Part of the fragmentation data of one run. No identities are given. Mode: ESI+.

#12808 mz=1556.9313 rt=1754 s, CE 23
Large [above 50% of base peak]	202.0889; 295.4014; 388.3019; 665.0097; 751.3644; 811.2279; 843.3142; 963.1481; 1264.9178; 1471.2892

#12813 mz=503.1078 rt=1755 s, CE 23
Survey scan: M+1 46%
Large [above 50% of base peak]	202.0891; 299.0620; 415.0362
Medium [15-50%]	95.0042; 207.1592; 221.0855; 228.9581; 228.9720; 273.1765; 281.0513; 285.1951; 308.0204; 368.8151

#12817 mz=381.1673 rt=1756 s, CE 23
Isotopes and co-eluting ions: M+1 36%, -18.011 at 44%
Large [above 50% of base peak]	381.1672
Small [below 15%]	122.0064; 128.1571; 228.9678; 301.6831; 377.3684

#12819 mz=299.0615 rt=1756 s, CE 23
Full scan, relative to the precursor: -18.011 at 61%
Large [above 50% of base peak]	152.1288; 209.7554; 228.9634

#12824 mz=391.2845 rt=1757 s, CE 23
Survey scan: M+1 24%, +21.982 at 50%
Large [above 50% of base peak]	78.0098; 88.9781; 202.0890; 257.1742; 311.3162; 314.7240

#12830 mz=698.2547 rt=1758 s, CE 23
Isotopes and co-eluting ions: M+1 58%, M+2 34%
Large [above 50% of base peak]	84.8751; 154.9894; 221.0833; 228.9694; 295.1037; 299.0385; 372.9045; 404.7617

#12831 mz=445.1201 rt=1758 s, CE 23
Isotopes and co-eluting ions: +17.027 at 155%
Large [above 50% of base peak]	228.9689
Small [below 15%]	53.9337; 71.0582; 83.9964; 104.0820; 204.9616; 313.1400; 367.3028

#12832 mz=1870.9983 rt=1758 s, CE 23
Large [above 50% of base peak]	239.2239; 312.4673; 444.7159; 521.9348; 1637.9727

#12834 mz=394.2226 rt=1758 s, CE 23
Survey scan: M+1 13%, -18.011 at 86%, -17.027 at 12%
Large [above 50% of base peak]	88.9781; 202.0891
Medium [15-50%]	93.0890; 386.3663

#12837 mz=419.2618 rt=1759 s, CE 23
Large [above 50% of base peak]	88.9783; 147.1185; 191.2307; 228.9657; 314.8857; 362.0546
Medium [15-50%]	198.8894; 249.2135; 347.6735

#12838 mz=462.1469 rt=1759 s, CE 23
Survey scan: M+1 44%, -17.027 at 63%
Large [above 50% of base peak]	79.0400; 85.9138; 228.9677; 256.7148; 426.1863; 454.6807

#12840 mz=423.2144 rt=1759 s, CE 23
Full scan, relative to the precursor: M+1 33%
Large [above 50% of base peak]	423.2137
Small [below 15%]	64.9799; 137.9958; 227.8945; 228.9668; 231.9784; 309.7953; 351.7097

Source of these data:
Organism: Homo sapiens
Acquired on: Thermo Orbitrap Exploris 240
Preparation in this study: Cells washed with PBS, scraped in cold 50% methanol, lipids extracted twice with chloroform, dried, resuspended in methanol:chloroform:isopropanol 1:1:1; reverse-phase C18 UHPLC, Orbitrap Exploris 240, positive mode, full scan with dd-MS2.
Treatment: HCMV infection (TB40/E-GFP)
Material: cultured fibroblast cells
Strain: HFF-hTERT fibroblasts
Time: 72 hours post infection
This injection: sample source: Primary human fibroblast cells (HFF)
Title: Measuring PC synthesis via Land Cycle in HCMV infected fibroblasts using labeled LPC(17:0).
